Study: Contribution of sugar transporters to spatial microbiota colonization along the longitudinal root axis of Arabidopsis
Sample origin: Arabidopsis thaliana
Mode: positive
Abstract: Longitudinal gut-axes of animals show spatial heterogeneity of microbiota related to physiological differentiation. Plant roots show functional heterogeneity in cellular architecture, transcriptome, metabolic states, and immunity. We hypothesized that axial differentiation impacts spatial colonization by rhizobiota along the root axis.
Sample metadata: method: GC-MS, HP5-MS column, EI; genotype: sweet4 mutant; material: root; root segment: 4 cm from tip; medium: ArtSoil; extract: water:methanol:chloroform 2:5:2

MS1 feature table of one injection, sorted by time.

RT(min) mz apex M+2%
13.56 244.1 1.1e4 -
13.56 101.0 1.0e4 -
13.56 83.1 9.2e3 -
13.56 258.1 9.0e3 -
13.56 84.0 8.4e3 -
13.56 113.1 8.2e3 -
13.56 173.1 7.7e3 -
13.56 144.0 7.5e3 -
13.56 112.1 7.3e3 -
13.56 172.0 6.3e3 -
13.56 86.0 5.0e3 -
13.56 61.0 4.3e3 -
13.56 174.1 4.3e3 -
13.56 98.0 4.0e3 -
13.56 85.0 4.0e3 -
13.56 135.0 3.7e3 -
13.56 213.1 3.4e3 -
13.56 183.1 3.4e3 -
13.56 167.0 3.4e3 -
13.56 329.1 3.3e3 -
13.56 214.0 3.1e3 -
13.56 118.0 2.9e3 -
13.56 212.0 2.2e3 -
13.56 239.0 1.9e3 -
13.56 185.0 1.9e3 -
13.56 344.2 1.1e4 -
13.56 272.1 9.4e3 -
13.56 231.1 8.3e3 -
13.56 154.1 7.9e3 -
13.56 291.1 7.3e3 -
13.56 200.0 3.3e3 -
13.56 119.0 3.2e3 -
13.56 141.0 3.2e3 -
13.56 346.1 3.1e3 -
13.56 90.0 2.3e3 -
13.56 160.0 2.2e3 -
13.56 187.0 2.1e3 -
13.56 186.0 1.8e3 -
13.57 70.0 4.0e3 -
13.57 105.0 3.8e3 -
